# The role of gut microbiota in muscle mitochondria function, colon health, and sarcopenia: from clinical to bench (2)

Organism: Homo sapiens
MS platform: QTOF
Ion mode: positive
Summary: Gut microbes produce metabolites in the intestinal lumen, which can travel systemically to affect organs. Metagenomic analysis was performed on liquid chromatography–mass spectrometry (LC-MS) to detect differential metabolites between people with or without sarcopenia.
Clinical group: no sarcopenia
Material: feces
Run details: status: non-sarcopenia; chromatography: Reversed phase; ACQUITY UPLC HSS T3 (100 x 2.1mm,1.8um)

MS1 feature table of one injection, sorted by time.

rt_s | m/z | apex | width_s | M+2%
12 | 959.959 | 2.9e2 | 6 | -
21 | 158.963 | 3.4e2 | 3 | -
23 | 925.012 | 2.5e2 | 3 | -
33 | 959.958 | 2.9e2 | 6 | -
34 | 158.963 | 3.4e2 | 10 | -
37 | 925.012 | 2.6e2 | 5 | -
41 | 378.927 | 1.1e3 | 2 | -
41 | 112.896 | 1.1e3 | 2 | -
41 | 366.976 | 8.9e2 | 2 | -
41 | 540.934 | 8.2e2 | 2 | -
41 | 114.893 | 7.1e2 | 1 | -
41 | 319.894 | 5.8e2 | 2 | -
41 | 212.842 | 3.6e2 | 2 | -
41 | 542.930 | 3.0e2 | 2 | -
42 | 220.942 | 1.0e3 | 3 | -
42 | 280.950 | 1.0e3 | 2 | -
42 | 556.908 | 8.5e2 | 2 | -
42 | 546.953 | 8.1e2 | 2 | -
42 | 237.892 | 5.8e2 | 2 | -
42 | 377.931 | 5.5e2 | 2 | -
42 | 292.876 | 4.4e2 | 2 | -
42 | 84.911 | 3.3e2 | 3 | -
42 | 610.849 | 1.3e3 | 2 | -
42 | 498.898 | 1.2e3 | 2 | -
42 | 676.878 | 1.1e3 | 2 | -
42 | 236.915 | 1.1e3 | 2 | -
42 | 660.904 | 1.1e3 | 2 | -
42 | 416.894 | 9.7e2 | 2 | -
42 | 596.874 | 8.9e2 | 2 | -
42 | 580.900 | 8.4e2 | 2 | -
42 | 514.871 | 8.0e2 | 2 | -
42 | 758.880 | 6.1e2 | 2 | -
43 | 334.892 | 1.4e3 | 2 | -
43 | 572.881 | 3.6e2 | 2 | -
44 | 325.092 | 9.4e2 | 2 | -
44 | 209.009 | 6.2e2 | 3 | -
44 | 231.207 | 5.0e2 | 6 | -
45 | 226.867 | 4.8e2 | 3 | -
45 | 188.176 | 1.1e3 | 2 | -
46 | 198.052 | 1.1e3 | 4 | -
46 | 210.893 | 4.6e2 | 2 | -
46 | 197.990 | 6.8e2 | 4 | -
47 | 234.916 | 1.3e3 | 2 | -
47 | 332.893 | 1.1e3 | 2 | -
47 | 300.945 | 1.1e3 | 2 | -
47 | 398.922 | 7.1e2 | 2 | -
48 | 193.998 | 1.4e3 | 2 | -
48 | 218.943 | 1.3e3 | 2 | -
48 | 138.939 | 7.6e2 | 2 | -
48 | 184.073 | 7.3e2 | 3 | -
48 | 140.995 | 6.5e2 | 3 | -
48 | 268.231 | 8.3e2 | 2 | -
48 | 178.024 | 5.2e2 | 2 | -
48 | 967.064 | 3.0e2 | 2 | -
49 | 116.107 | 1.1e3 | 3 | -
49 | 143.118 | 9.7e2 | 3 | -
49 | 183.113 | 6.9e2 | 2 | -
49 | 260.053 | 1.4e3 | 2 | -
49 | 123.092 | 1.4e3 | 2 | -
49 | 176.164 | 1.1e3 | 3 | -
49 | 167.117 | 9.9e2 | 2 | -
49 | 154.084 | 8.1e2 | 2 | -
49 | 140.069 | 7.9e2 | 2 | -
49 | 227.139 | 4.5e2 | 4 | -
49 | 197.128 | 3.8e2 | 4 | -
50 | 70.065 | 1.3e3 | 3 | -
50 | 141.066 | 1.1e3 | 3 | -
50 | 162.112 | 6.8e2 | 9 | -
50 | 152.070 | 5.2e2 | 3 | -
50 | 363.068 | 4.9e2 | 4 | -
50 | 124.040 | 1.2e3 | 3 | -
50 | 149.107 | 1.0e3 | 3 | -
50 | 83.050 | 9.1e2 | 3 | -
50 | 256.082 | 8.4e2 | 2 | -
50 | 148.061 | 8.3e2 | 3 | -
50 | 84.045 | 7.6e2 | 4 | -
50 | 137.071 | 7.6e2 | 2 | -
50 | 114.091 | 5.8e2 | 9 | -
50 | 162.076 | 5.3e2 | 2 | -
51 | 137.107 | 1.1e3 | 3 | -
51 | 157.097 | 1.1e3 | 3 | -
51 | 189.124 | 6.3e2 | 2 | -
51 | 174.112 | 4.1e2 | 2 | -
51 | 219.133 | 3.0e2 | 2 | -
51 | 203.139 | 6.2e2 | 3 | -
51 | 125.107 | 6.0e2 | 2 | -
51 | 231.134 | 3.2e2 | 2 | -
51 | 195.113 | 3.0e2 | 3 | -
52 | 245.186 | 1.2e3 | 2 | -
52 | 180.102 | 8.8e2 | 2 | -
52 | 224.043 | 5.5e2 | 2 | -
52 | 231.170 | 3.4e2 | 2 | -
52 | 168.114 | 3.9e2 | 3 | -
53 | 154.085 | 3.4e2 | 4 | -
53 | 129.514 | 1.1e3 | 6 | -
53 | 145.988 | 9.6e2 | 6 | -
53 | 91.005 | 8.4e2 | 8 | -
53 | 129.139 | 8.1e2 | 3 | -
53 | 82.997 | 7.3e2 | 5 | -
53 | 397.014 | 6.8e2 | 2 | -
